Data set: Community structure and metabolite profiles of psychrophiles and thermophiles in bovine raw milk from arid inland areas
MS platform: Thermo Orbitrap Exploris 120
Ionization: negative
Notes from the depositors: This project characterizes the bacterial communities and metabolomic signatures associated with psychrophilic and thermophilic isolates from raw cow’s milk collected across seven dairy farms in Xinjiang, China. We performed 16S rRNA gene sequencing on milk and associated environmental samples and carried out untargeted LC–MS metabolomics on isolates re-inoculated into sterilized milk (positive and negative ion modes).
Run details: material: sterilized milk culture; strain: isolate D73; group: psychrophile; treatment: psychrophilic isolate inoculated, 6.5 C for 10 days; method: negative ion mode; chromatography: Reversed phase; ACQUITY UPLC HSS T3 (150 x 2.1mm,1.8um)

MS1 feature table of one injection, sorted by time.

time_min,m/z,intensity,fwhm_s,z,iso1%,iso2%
5.53,214.859,8.9e4,6,-,-,-
5.53,277.181,8.4e4,3,1,24,-
5.53,644.961,6.4e4,2,-,-,-
5.53,122.025,6.1e4,78,-,-,-
5.53,535.199,3.4e4,3,-,-,-
5.53,381.174,2.6e4,41,-,-,-
5.53,801.171,2.4e4,2,-,-,-
5.53,301.062,2.3e4,2,-,-,-
5.53,658.013,2.3e4,18,-,-,-
5.53,699.139,2.3e4,4,-,-,-
5.53,299.776,2.2e4,3,-,-,-
5.53,341.179,1.9e4,1,-,-,-
5.53,139.004,1.7e4,5,-,-,-
5.53,371.124,4.4e4,4,-,-,-
5.53,395.152,2.7e4,4,-,-,-
5.53,691.360,2.6e4,2,-,-,-
5.53,279.163,2.6e4,1,-,-,-
5.53,527.319,1.8e4,11,-,-,-
5.54,256.094,3.3e4,33,-,-,-
5.54,860.637,2.3e4,3,-,-,-
5.54,234.820,2.3e4,5,-,-,-
5.54,212.104,2.0e4,6,-,-,-
5.54,238.084,1.9e4,38,-,-,-
5.54,225.056,1.7e4,2,-,-,-
5.54,293.212,7.8e4,3,-,-,-
5.54,118.927,7.6e4,3,-,-,-
5.54,977.213,3.8e4,4,-,-,-
5.54,158.082,2.1e4,5,-,-,-
5.54,255.968,2.0e4,3,-,-,-
5.54,929.606,2.0e4,1,-,-,-
5.55,351.221,2.0e5,3,1,18,-
5.55,645.214,1.7e5,3,1,42,-
5.55,929.196,8.2e4,3,-,-,-
5.55,125.900,5.8e4,73,-,-,-
5.55,375.275,4.0e4,5,-,-,-
5.55,300.255,3.4e4,3,-,-,-
5.55,257.176,2.5e4,3,-,-,-
5.55,194.856,2.1e4,15,-,-,-
5.55,623.042,1.9e4,2,-,-,-
5.55,405.232,1.6e4,3,-,-,-
5.55,483.140,4.3e4,2,-,-,-
5.55,439.132,2.3e4,3,-,-,-
5.55,659.010,2.0e4,6,-,-,-
5.55,361.081,1.8e4,3,-,-,-
5.56,394.152,6.0e4,2,-,-,-
5.56,849.257,4.7e4,3,1,52,-
5.56,641.338,3.3e4,1,-,-,-
5.56,519.015,3.0e4,2,-,-,-
5.56,877.498,2.9e4,3,-,-,-
5.56,664.413,2.7e4,1,-,-,-
5.56,605.124,2.4e4,2,-,-,-
5.56,257.819,2.1e4,4,-,-,-
5.56,199.134,2.1e4,6,-,-,-
5.56,314.242,1.8e4,1,-,-,-
5.56,151.040,1.7e4,5,-,-,-
5.56,771.280,1.7e5,2,1,54,-
5.56,464.074,1.1e5,3,-,-,-
5.56,189.023,9.5e4,2,-,-,-
5.56,427.077,7.8e4,3,-,-,-
5.56,643.333,5.2e4,2,-,-,-
5.56,566.276,4.4e4,2,-,-,-
5.56,367.133,4.3e4,3,-,-,-
5.56,313.148,3.8e4,3,-,-,-
5.56,621.350,3.7e4,2,-,-,-
5.56,191.020,3.2e4,2,-,-,-
5.56,393.218,2.8e4,2,-,-,-
5.56,600.044,2.7e4,18,-,-,-
5.56,196.984,2.5e4,15,-,-,-
5.56,719.427,2.1e4,2,-,-,-
5.56,143.035,2.0e4,4,-,-,-
5.56,419.051,1.8e4,2,-,-,-
5.56,778.562,1.7e4,2,-,-,-
5.56,394.868,1.7e4,3,-,-,-
5.56,210.932,1.6e4,2,-,-,-
5.56,835.619,1.5e4,3,-,-,-
5.57,437.056,7.7e4,3,-,-,-
5.57,377.162,7.6e4,2,-,-,-
5.57,729.233,6.2e4,2,1,52,-
5.57,270.976,2.9e4,14,-,-,-
5.57,142.051,2.4e4,22,-,-,-
5.57,640.002,2.2e4,4,-,-,-
5.57,464.148,2.1e4,4,-,-,-
5.57,349.008,1.6e4,2,-,-,-
5.57,407.087,4.4e4,13,-,-,-
5.57,606.032,2.7e4,10,-,-,-
5.57,511.020,2.6e4,2,-,-,-
5.57,683.008,2.4e4,8,-,-,-
5.57,239.067,2.4e4,7,-,-,-
5.57,391.285,2.3e4,3,-,-,-
5.57,461.007,2.2e4,7,-,-,-
5.57,430.977,2.0e4,9,-,-,-
5.57,180.989,1.9e4,2,-,-,-
5.57,828.576,1.8e4,4,-,-,-
5.58,555.178,2.1e4,4,-,-,-
5.58,466.057,2.0e4,5,-,-,-
5.58,115.040,2.0e4,6,-,-,-
5.58,203.960,1.7e4,2,-,-,-
5.58,599.043,6.8e4,44,-,-,-
5.58,118.927,6.5e4,1,-,-,-
5.58,464.106,2.1e4,8,-,-,-
5.59,553.178,9.3e4,29,-,-,-
5.59,502.057,9.0e4,24,-,-,-
5.59,479.963,8.4e4,2,-,-,-
5.59,503.056,5.2e4,22,-,-,-
5.59,481.961,1.2e5,2,1,18,44
5.59,335.052,6.2e4,3,-,-,-
5.59,473.038,2.3e4,5,-,-,-
5.59,328.114,1.6e4,2,-,-,-
5.59,138.971,1.5e4,3,-,-,-
5.60,437.222,1.4e5,2,1,29,-
5.60,874.668,2.9e4,6,-,-,-
5.60,483.048,2.6e4,25,-,-,-
5.60,257.212,2.5e4,12,-,-,-
5.60,820.564,2.5e4,2,-,-,-
5.60,209.061,1.5e4,2,-,-,-
5.60,398.058,6.3e4,21,-,-,-
5.60,433.236,4.2e4,8,-,-,-
5.60,325.018,3.6e4,18,-,-,-
5.60,827.164,3.5e4,2,-,-,-
5.60,541.077,3.2e4,11,-,-,-
5.60,665.240,2.9e4,2,-,-,-
5.60,913.201,2.6e4,3,-,-,-
5.60,487.344,2.2e4,2,-,-,-
5.60,159.030,1.8e4,4,-,-,-
5.60,927.089,1.7e4,2,-,-,-
5.60,557.125,1.7e4,3,-,-,-
5.60,183.030,1.6e4,2,-,-,-
5.61,399.055,3.8e4,8,-,-,-
5.61,130.999,3.4e4,27,-,-,-
5.61,865.183,2.9e4,6,-,-,-
5.61,241.181,2.4e4,7,-,-,-
5.61,405.231,2.1e4,3,-,-,-
5.61,642.270,2.0e4,3,-,-,-
5.61,707.489,1.9e4,2,-,-,-
5.61,407.186,1.8e4,5,-,-,-
5.61,527.291,1.7e4,2,-,-,-
5.61,598.046,7.0e4,40,-,-,-
5.61,210.932,2.6e4,3,-,-,-
5.61,242.176,2.2e4,15,-,-,-
5.61,201.906,2.0e4,6,-,-,-
5.61,504.056,2.0e4,4,-,-,-
5.61,258.999,2.0e4,3,-,-,-
5.61,543.082,1.5e4,3,-,-,-
5.61,754.536,1.3e4,1,-,-,-
5.62,446.224,3.0e4,8,-,-,-
5.62,146.922,2.2e4,3,-,-,-
5.62,821.568,1.6e4,3,-,-,-
5.62,191.108,1.5e4,2,-,-,-
5.62,138.890,1.5e4,1,-,-,-
5.62,529.057,1.5e5,3,1,39,-
5.62,393.017,6.6e4,33,-,-,-
5.62,904.538,2.6e4,10,-,-,-
5.62,586.082,2.1e4,4,-,-,-
5.62,447.157,1.9e4,2,-,-,-
5.63,424.077,4.3e4,11,-,-,-
5.63,602.072,3.6e4,15,-,-,-
5.63,419.302,3.4e4,4,-,-,-
5.63,256.846,3.0e4,8,-,-,-
5.63,889.497,2.9e4,6,-,-,-
5.63,299.223,2.8e4,7,-,-,-
5.63,635.153,2.4e4,5,-,-,-
5.63,562.025,2.3e4,11,-,-,-
5.63,614.305,2.1e4,3,-,-,-
5.63,198.989,1.7e4,3,-,-,-
5.63,162.914,1.4e4,2,-,-,-
5.63,100.926,1.3e4,2,-,-,-
5.63,597.045,1.3e5,44,-,-,-
5.63,763.151,3.8e4,5,-,-,-
5.63,993.209,3.0e4,2,-,-,-
5.63,641.268,2.9e4,12,-,-,-
5.63,360.085,2.8e4,29,-,-,-
5.63,350.040,2.6e4,9,-,-,-
5.63,807.595,2.5e4,6,-,-,-
5.63,405.304,2.3e4,1,-,-,-
5.63,324.078,2.2e4,2,-,-,-
5.63,381.337,2.1e4,4,-,-,-
5.63,528.183,2.1e4,5,-,-,-
5.63,161.936,1.8e4,2,-,-,-
5.63,483.276,1.8e4,3,-,-,-
5.63,180.989,1.8e4,2,-,-,-
5.63,515.217,1.5e4,2,-,-,-
5.63,614.145,1.4e4,3,-,-,-
5.63,692.126,3.1e4,2,1,45,-
5.63,337.239,2.5e4,2,-,-,-
5.63,766.539,2.3e4,6,-,-,-
5.63,278.221,2.3e4,7,-,-,-
5.63,469.263,2.0e4,5,-,-,-
5.63,394.017,2.0e4,5,-,-,-
5.63,826.148,2.0e4,3,-,-,-
5.63,356.172,1.8e4,3,-,-,-
5.63,863.076,1.8e4,2,-,-,-
5.63,165.837,1.7e4,1,-,-,-
5.63,238.084,1.3e4,2,-,-,-
5.64,580.035,1.1e5,64,-,-,-
5.64,649.126,2.9e4,2,-,-,-
5.64,277.182,2.6e4,2,-,-,-
5.64,753.532,2.5e4,7,-,-,-
5.64,337.197,2.4e4,2,-,-,-
5.64,824.579,2.0e4,3,-,-,-
5.64,715.512,1.8e4,4,-,-,-
